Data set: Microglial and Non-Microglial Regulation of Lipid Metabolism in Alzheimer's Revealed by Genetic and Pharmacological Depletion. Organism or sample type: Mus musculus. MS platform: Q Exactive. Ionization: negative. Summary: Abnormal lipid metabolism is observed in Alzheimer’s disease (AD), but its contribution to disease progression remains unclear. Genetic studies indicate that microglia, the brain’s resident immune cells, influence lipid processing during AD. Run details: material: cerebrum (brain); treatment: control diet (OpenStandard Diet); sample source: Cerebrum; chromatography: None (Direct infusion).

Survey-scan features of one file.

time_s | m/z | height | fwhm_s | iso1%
164 | 909.546 | 3.3e4 | 3 | 55
164 | 659.548 | 3.3e4 | 4 | 54
164 | 809.429 | 3.2e4 | 3 | 72
164 | 808.547 | 3.2e4 | 3 | -
164 | 833.514 | 3.1e4 | 3 | -
164 | 623.295 | 3.0e4 | 3 | -
164 | 796.540 | 2.9e4 | 3 | -
164 | 983.809 | 2.7e4 | 3 | -
164 | 748.523 | 2.5e4 | 4 | -
164 | 780.516 | 2.4e4 | 4 | -
164 | 850.547 | 2.3e4 | 3 | -
164 | 863.562 | 2.2e4 | 3 | -
164 | 688.480 | 2.2e4 | 4 | -
164 | 906.631 | 2.0e4 | 4 | -
164 | 737.994 | 2.0e4 | 3 | 87
164 | 830.531 | 2.0e4 | 3 | -
164 | 792.951 | 1.8e4 | 4 | -
164 | 720.516 | 1.8e4 | 3 | -
164 | 962.970 | 1.8e4 | 3 | -
164 | 840.527 | 1.7e4 | 3 | -
164 | 817.576 | 1.7e4 | 4 | -
164 | 751.545 | 1.6e4 | 4 | -
164 | 738.958 | 1.6e4 | 3 | -
164 | 822.943 | 1.5e4 | 10 | -
164 | 677.447 | 1.5e4 | 4 | -
164 | 740.382 | 1.5e4 | 3 | -
164 | 878.892 | 1.5e4 | 14 | -
164 | 861.943 | 1.5e4 | 4 | -
164 | 840.562 | 1.4e4 | 3 | -
164 | 617.354 | 1.4e4 | 3 | -
164 | 560.958 | 1.2e4 | 3 | -
164 | 798.535 | 1.2e4 | 6 | -
164 | 727.507 | 1.1e4 | 5 | -
164 | 805.470 | 1.1e4 | 4 | -
164 | 633.324 | 1.1e4 | 4 | -
164 | 771.953 | 1.0e4 | 3 | -
164 | 879.604 | 1.0e4 | 3 | -
164 | 774.961 | 1.0e4 | 5 | -
164 | 651.443 | 1.0e4 | 3 | -
164 | 720.469 | 1.0e4 | 5 | -
164 | 790.955 | 9.2e3 | 6 | -
164 | 643.552 | 9.0e3 | 4 | -
164 | 806.544 | 8.0e3 | 4 | -
164 | 565.437 | 6.5e4 | 4 | -
164 | 817.932 | 4.1e4 | 4 | -
164 | 734.938 | 4.0e4 | 4 | -
164 | 724.944 | 3.3e4 | 4 | -
164 | 722.451 | 2.3e4 | 3 | -
164 | 791.935 | 2.1e4 | 7 | -
164 | 606.962 | 1.4e4 | 5 | -
164 | 758.531 | 1.3e4 | 3 | -
164 | 645.910 | 1.3e4 | 5 | -
164 | 552.191 | 9.9e3 | 4 | -
164 | 751.939 | 9.5e3 | 3 | -
164 | 736.391 | 9.0e3 | 3 | -
165 | 736.948 | 1.9e4 | 3 | -
165 | 770.525 | 1.6e4 | 4 | -
165 | 862.605 | 1.3e4 | 4 | -
165 | 786.390 | 1.3e4 | 4 | -
165 | 834.428 | 1.2e4 | 5 | 110
165 | 572.959 | 1.0e4 | 8 | -
165 | 807.533 | 8.7e3 | 6 | -
167 | 772.946 | 9.4e3 | 4 | -
167 | 892.484 | 6.8e3 | 3 | -
167 | 598.706 | 8.1e3 | 3 | -
167 | 747.977 | 8.0e3 | 4 | -
168 | 743.940 | 1.3e4 | 4 | -
168 | 834.560 | 1.3e4 | 6 | -
168 | 570.618 | 7.8e3 | 5 | -
168 | 818.529 | 7.0e3 | 3 | -
169 | 883.923 | 2.9e4 | 5 | -
169 | 920.940 | 1.2e4 | 10 | -
169 | 580.646 | 1.1e4 | 4 | -
169 | 674.374 | 8.9e3 | 6 | -
170 | 884.425 | 1.5e4 | 7 | 94
170 | 699.494 | 1.2e4 | 4 | -
170 | 838.538 | 7.8e3 | 4 | -
171 | 991.913 | 9.2e4 | 4 | -
171 | 941.917 | 7.7e4 | 8 | -
171 | 717.938 | 7.7e4 | 5 | -
171 | 617.944 | 7.5e4 | 11 | -
171 | 762.505 | 6.9e4 | 6 | -
171 | 610.449 | 6.5e4 | 13 | -
171 | 891.921 | 6.4e4 | 8 | -
171 | 790.936 | 6.4e4 | 5 | 44
171 | 560.452 | 6.2e4 | 6 | -
171 | 743.438 | 6.0e4 | 8 | -
171 | 859.930 | 5.6e4 | 13 | -
171 | 690.942 | 5.5e4 | 14 | -
171 | 708.934 | 5.3e4 | 8 | -
171 | 926.424 | 5.3e4 | 5 | -
171 | 959.420 | 4.9e4 | 3 | -
171 | 843.431 | 4.8e4 | 5 | -
171 | 726.437 | 4.5e4 | 8 | -
171 | 748.523 | 4.5e4 | 3 | -
171 | 711.434 | 4.4e4 | 6 | -
171 | 676.440 | 4.3e4 | 5 | -
171 | 809.429 | 4.3e4 | 6 | 50
171 | 619.915 | 4.2e4 | 6 | -
171 | 909.423 | 4.1e4 | 13 | 112
171 | 893.427 | 3.9e4 | 4 | -
171 | 992.415 | 3.8e4 | 4 | -
171 | 711.364 | 3.8e4 | 4 | 37
171 | 983.810 | 3.8e4 | 4 | -
171 | 943.425 | 3.8e4 | 25 | -
171 | 796.540 | 3.6e4 | 5 | -
171 | 867.928 | 3.5e4 | 5 | -
171 | 724.944 | 3.5e4 | 26 | -
171 | 780.948 | 3.4e4 | 4 | -
171 | 983.916 | 3.4e4 | 3 | -
171 | 780.516 | 3.3e4 | 5 | -
171 | 773.530 | 3.2e4 | 6 | -
171 | 833.926 | 3.1e4 | 4 | 69
171 | 757.383 | 3.0e4 | 5 | -
171 | 723.261 | 2.8e4 | 13 | -
171 | 866.502 | 2.7e4 | 8 | -
171 | 658.938 | 2.6e4 | 4 | -
171 | 857.929 | 2.5e4 | 4 | -
171 | 736.984 | 2.4e4 | 4 | -
171 | 967.921 | 2.3e4 | 12 | -
171 | 957.921 | 2.2e4 | 18 | -
171 | 852.573 | 2.2e4 | 6 | -
171 | 820.947 | 2.2e4 | 3 | -
171 | 668.443 | 2.2e4 | 7 | -
171 | 802.557 | 2.2e4 | 8 | -
171 | 765.565 | 2.2e4 | 4 | -
171 | 741.378 | 2.2e4 | 5 | -
171 | 940.925 | 2.1e4 | 6 | -
171 | 618.446 | 2.1e4 | 8 | -
171 | 887.475 | 2.1e4 | 5 | -
171 | 860.432 | 2.0e4 | 11 | -
171 | 674.948 | 2.0e4 | 8 | -
171 | 678.906 | 2.0e4 | 4 | -
171 | 801.432 | 2.0e4 | 7 | -
171 | 812.533 | 2.0e4 | 12 | -
171 | 728.902 | 1.9e4 | 18 | -
171 | 768.436 | 1.9e4 | 27 | -
171 | 861.891 | 1.9e4 | 5 | -
171 | 746.486 | 1.9e4 | 5 | -
171 | 817.532 | 1.8e4 | 5 | -
171 | 842.425 | 1.8e4 | 6 | -
171 | 758.531 | 1.8e4 | 6 | -
171 | 786.390 | 1.8e4 | 5 | -
171 | 830.945 | 1.7e4 | 5 | -
171 | 773.490 | 1.6e4 | 3 | -
171 | 689.386 | 1.6e4 | 5 | -
171 | 751.000 | 1.6e4 | 4 | -
171 | 836.574 | 1.6e4 | 4 | -
171 | 901.425 | 1.6e4 | 8 | -
171 | 735.476 | 1.6e4 | 14 | -
171 | 761.898 | 1.6e4 | 5 | -
171 | 727.545 | 1.5e4 | 5 | -
171 | 778.899 | 1.5e4 | 4 | -
171 | 774.961 | 1.5e4 | 6 | -
171 | 851.429 | 1.4e4 | 4 | -
171 | 975.417 | 1.4e4 | 16 | -
171 | 602.452 | 1.3e4 | 5 | -
171 | 673.392 | 1.3e4 | 8 | -
171 | 603.249 | 1.3e4 | 5 | -
171 | 645.910 | 1.3e4 | 5 | -
171 | 796.445 | 1.3e4 | 4 | -
171 | 702.962 | 1.3e4 | 4 | -
171 | 643.552 | 1.3e4 | 3 | -
171 | 716.521 | 1.3e4 | 7 | -
171 | 672.952 | 1.3e4 | 3 | -
171 | 736.438 | 1.2e4 | 6 | -
171 | 794.566 | 1.2e4 | 7 | -
171 | 879.604 | 1.2e4 | 3 | -
171 | 609.452 | 1.2e4 | 11 | -
171 | 860.635 | 1.1e4 | 4 | -
172 | 793.435 | 5.8e4 | 5 | -
172 | 590.949 | 4.3e4 | 13 | -
172 | 783.930 | 2.5e4 | 6 | -
172 | 741.940 | 3.4e4 | 5 | -
172 | 575.955 | 2.1e4 | 9 | -
172 | 770.526 | 2.0e4 | 5 | -
172 | 822.525 | 1.7e4 | 7 | -
172 | 733.932 | 1.6e4 | 8 | -
172 | 797.530 | 1.5e4 | 7 | -
172 | 761.993 | 1.4e4 | 24 | -
172 | 896.979 | 1.4e4 | 12 | -
172 | 765.524 | 1.3e4 | 8 | -
172 | 807.932 | 1.3e4 | 5 | -
172 | 905.618 | 1.3e4 | 8 | -
172 | 798.534 | 1.2e4 | 5 | -
172 | 892.485 | 1.2e4 | 3 | -
172 | 785.550 | 1.1e4 | 12 | -
172 | 902.836 | 8.6e3 | 3 | -
172 | 823.578 | 8.4e3 | 3 | -
173 | 726.943 | 6.9e4 | 13 | -
173 | 658.948 | 3.0e4 | 10 | -
173 | 630.958 | 2.8e4 | 8 | -
173 | 880.942 | 2.2e4 | 5 | -
173 | 892.422 | 2.0e4 | 7 | -
173 | 793.936 | 1.4e4 | 8 | -
173 | 674.967 | 1.2e4 | 4 | -
173 | 736.391 | 1.1e4 | 7 | -
173 | 630.265 | 1.1e4 | 7 | -
173 | 862.976 | 1.1e4 | 5 | -
173 | 727.507 | 1.0e4 | 5 | -
173 | 760.484 | 9.8e3 | 5 | 124
174 | 826.554 | 7.8e3 | 8 | -
175 | 622.955 | 8.5e3 | 4 | -
175 | 791.934 | 1.7e4 | 6 | -
175 | 818.951 | 8.2e3 | 4 | -
176 | 818.433 | 1.4e4 | 12 | -
176 | 695.906 | 1.2e4 | 5 | -
176 | 834.561 | 1.1e4 | 5 | -
176 | 944.884 | 1.0e4 | 8 | -
176 | 841.499 | 8.7e3 | 4 | -
176 | 774.526 | 8.6e3 | 9 | -
176 | 851.429 | 8.2e3 | 3 | -
177 | 751.940 | 1.0e4 | 6 | -
177 | 888.478 | 6.1e3 | 5 | -
178 | 624.952 | 4.9e4 | 27 | -
178 | 767.935 | 4.7e4 | 27 | -
178 | 574.955 | 3.2e4 | 27 | -
178 | 594.961 | 3.0e4 | 3 | -
178 | 641.945 | 3.0e4 | 10 | -
178 | 610.955 | 2.7e4 | 22 | -
178 | 916.919 | 2.2e4 | 2 | -
178 | 774.937 | 2.0e4 | 17 | -
178 | 748.483 | 1.9e4 | 15 | -
178 | 812.541 | 1.8e4 | 9 | -
178 | 823.578 | 1.7e4 | 7 | -
178 | 739.507 | 1.5e4 | 15 | -
178 | 793.937 | 1.3e4 | 3 | -
178 | 622.956 | 1.3e4 | 2 | -
178 | 788.522 | 1.3e4 | 3 | -
178 | 653.305 | 1.2e4 | 6 | -
178 | 581.964 | 1.2e4 | 6 | -
178 | 602.451 | 1.1e4 | 4 | -
180 | 776.557 | 1.9e4 | 16 | -
180 | 842.948 | 1.7e4 | 3 | -
180 | 834.946 | 1.6e4 | 6 | -
180 | 907.634 | 1.6e4 | 5 | -
180 | 736.438 | 1.5e4 | 5 | -
180 | 910.429 | 1.5e4 | 10 | -
180 | 846.525 | 1.4e4 | 15 | -
180 | 575.466 | 1.3e4 | 9 | -
180 | 761.949 | 1.3e4 | 12 | -
180 | 834.484 | 1.3e4 | 4 | -
180 | 772.984 | 1.2e4 | 7 | 76
180 | 586.495 | 1.2e4 | 9 | -
180 | 556.965 | 1.1e4 | 7 | -
180 | 695.907 | 1.1e4 | 5 | -
180 | 942.419 | 2.4e4 | 13 | -
180 | 924.928 | 1.9e4 | 5 | -
180 | 749.407 | 1.7e4 | 7 | -
180 | 806.931 | 1.7e4 | 18 | -
180 | 607.455 | 1.6e4 | 10 | -
180 | 557.334 | 1.6e4 | 7 | -
180 | 837.944 | 1.1e4 | 10 | -
180 | 599.954 | 1.1e4 | 5 | -
180 | 868.430 | 1.0e4 | 7 | -
180 | 720.469 | 9.6e3 | 5 | -
181 | 911.888 | 1.5e4 | 14 | -
181 | 722.949 | 1.5e4 | 8 | 83
181 | 866.925 | 1.3e4 | 6 | -
181 | 772.947 | 1.2e4 | 9 | -
181 | 771.953 | 1.1e4 | 4 | -
182 | 582.281 | 1.1e4 | 8 | -
183 | 865.499 | 4.3e4 | 16 | -
183 | 710.372 | 4.2e4 | 24 | -
183 | 856.927 | 3.9e4 | 18 | -
183 | 629.372 | 3.9e4 | 18 | -
183 | 574.313 | 3.1e4 | 17 | -
183 | 959.922 | 3.0e4 | 13 | -
183 | 937.938 | 2.4e4 | 19 | -
183 | 791.937 | 2.4e4 | 4 | -
183 | 588.678 | 2.2e4 | 18 | -
183 | 794.566 | 2.0e4 | 5 | -
183 | 590.675 | 1.8e4 | 6 | -
183 | 728.375 | 1.8e4 | 18 | -
183 | 827.454 | 1.6e4 | 15 | -
183 | 661.544 | 1.6e4 | 14 | -
183 | 751.436 | 1.5e4 | 7 | -
183 | 581.273 | 1.5e4 | 10 | -
183 | 689.386 | 1.5e4 | 5 | -
183 | 778.899 | 1.5e4 | 10 | -
183 | 552.191 | 1.3e4 | 6 | -
183 | 677.446 | 1.3e4 | 7 | -
183 | 831.535 | 1.2e4 | 4 | -
184 | 735.476 | 1.9e4 | 6 | -
185 | 693.443 | 5.2e4 | 26 | -
185 | 775.545 | 5.2e4 | 10 | -
185 | 868.947 | 3.4e4 | 13 | -
185 | 906.631 | 3.1e4 | 3 | -
185 | 737.995 | 2.8e4 | 9 | -
185 | 664.346 | 2.6e4 | 24 | -
185 | 821.854 | 2.5e4 | 8 | -
185 | 993.421 | 2.4e4 | 12 | -
185 | 744.552 | 2.2e4 | 7 | -
185 | 844.640 | 2.2e4 | 3 | -
185 | 761.491 | 2.1e4 | 8 | -
185 | 634.335 | 2.0e4 | 15 | -
185 | 701.943 | 1.9e4 | 13 | -
185 | 874.927 | 1.9e4 | 10 | -
185 | 670.957 | 1.8e4 | 14 | -
185 | 907.925 | 1.8e4 | 8 | -
185 | 603.249 | 1.6e4 | 19 | -
185 | 796.985 | 1.5e4 | 13 | -
185 | 826.513 | 1.4e4 | 10 | -
185 | 944.884 | 1.2e4 | 7 | -
185 | 841.498 | 1.1e4 | 7 | -
186 | 974.828 | 4.7e4 | 14 | -
186 | 759.432 | 2.4e4 | 7 | -
186 | 962.970 | 2.0e4 | 10 | -
186 | 967.922 | 1.8e4 | 8 | -
186 | 580.646 | 1.5e4 | 13 | -
186 | 743.940 | 1.3e4 | 13 | -
186 | 760.484 | 1.2e4 | 3 | -
186 | 628.369 | 9.3e4 | 24 | -
186 | 760.945 | 8.6e4 | 13 | -
186 | 747.515 | 8.5e4 | 15 | -
186 | 768.528 | 7.8e4 | 10 | 45
186 | 760.510 | 7.8e4 | 14 | -
186 | 746.510 | 7.2e4 | 10 | -
186 | 767.539 | 6.4e4 | 4 | -
186 | 804.573 | 6.2e4 | 13 | 48
186 | 776.939 | 6.0e4 | 26 | -
186 | 758.931 | 5.9e4 | 9 | -
186 | 921.847 | 5.1e4 | 13 | -
186 | 567.948 | 5.1e4 | 19 | -
186 | 580.961 | 4.9e4 | 26 | -
186 | 750.541 | 4.9e4 | 13 | 57
186 | 810.942 | 4.8e4 | 16 | -
186 | 976.420 | 3.8e4 | 19 | -
186 | 726.541 | 3.6e4 | 6 | -
186 | 890.929 | 3.6e4 | 26 | -
186 | 833.515 | 3.6e4 | 14 | -
186 | 551.953 | 3.6e4 | 12 | -
186 | 694.954 | 3.6e4 | 16 | -
186 | 600.510 | 3.6e4 | 10 | 36
186 | 551.188 | 3.5e4 | 13 | -
186 | 841.925 | 3.4e4 | 14 | -
186 | 778.557 | 3.4e4 | 5 | 41
186 | 763.508 | 3.3e4 | 13 | -
186 | 859.521 | 3.3e4 | 14 | -
186 | 772.525 | 3.2e4 | 10 | -
186 | 822.576 | 3.2e4 | 10 | 48
186 | 878.601 | 3.1e4 | 15 | -
186 | 744.951 | 3.0e4 | 24 | -
186 | 593.234 | 3.0e4 | 16 | -
186 | 720.516 | 2.9e4 | 4 | -
186 | 722.511 | 2.9e4 | 3 | -
186 | 904.615 | 2.7e4 | 3 | -
186 | 834.619 | 2.7e4 | 5 | -
186 | 764.521 | 2.7e4 | 8 | -
186 | 917.925 | 2.5e4 | 19 | -
186 | 863.562 | 2.5e4 | 10 | -
186 | 862.605 | 2.5e4 | 13 | -
186 | 844.559 | 2.4e4 | 3 | -
186 | 749.529 | 2.4e4 | 3 | -
186 | 728.557 | 2.3e4 | 16 | -
186 | 840.528 | 2.2e4 | 13 | -
186 | 892.530 | 2.2e4 | 11 | -
186 | 910.550 | 2.2e4 | 12 | -
186 | 792.542 | 2.2e4 | 7 | -
186 | 809.550 | 2.1e4 | 8 | -
186 | 688.480 | 2.1e4 | 19 | -
186 | 738.958 | 2.1e4 | 16 | -
186 | 858.468 | 2.1e4 | 11 | -
186 | 632.327 | 2.1e4 | 18 | -
186 | 778.573 | 2.1e4 | 13 | -
186 | 940.827 | 2.0e4 | 13 | -
186 | 976.781 | 1.9e4 | 4 | -
186 | 742.536 | 1.9e4 | 10 | -
186 | 588.301 | 1.9e4 | 8 | -
186 | 576.446 | 1.8e4 | 18 | -
186 | 716.521 | 1.8e4 | 13 | -
186 | 919.835 | 1.8e4 | 15 | -
186 | 943.799 | 1.7e4 | 10 | -
186 | 836.575 | 1.7e4 | 14 | -
186 | 730.951 | 1.7e4 | 12 | -
186 | 880.942 | 1.7e4 | 6 | -
186 | 649.277 | 1.7e4 | 9 | -
186 | 691.525 | 1.7e4 | 18 | -
186 | 802.513 | 1.7e4 | 9 | -
186 | 871.946 | 1.7e4 | 15 | -
186 | 817.532 | 1.6e4 | 9 | 74
186 | 613.300 | 1.6e4 | 13 | -
186 | 886.604 | 1.6e4 | 12 | 102
186 | 814.558 | 1.5e4 | 10 | -
186 | 920.941 | 1.5e4 | 17 | -
186 | 633.323 | 1.5e4 | 17 | -
186 | 680.361 | 1.4e4 | 4 | -
186 | 854.949 | 1.3e4 | 4 | -
186 | 578.649 | 1.3e4 | 8 | -
186 | 727.506 | 1.2e4 | 6 | -
186 | 766.568 | 1.1e4 | 5 | -
186 | 721.499 | 1.1e4 | 4 | -
187 | 684.942 | 6.3e4 | 9 | -
187 | 608.283 | 5.5e4 | 13 | -
187 | 580.269 | 4.8e4 | 13 | -
187 | 826.431 | 4.7e4 | 13 | -
187 | 853.843 | 3.8e4 | 17 | -
187 | 573.327 | 3.3e4 | 14 | -
187 | 784.547 | 2.7e4 | 17 | -
187 | 983.916 | 2.6e4 | 9 | -
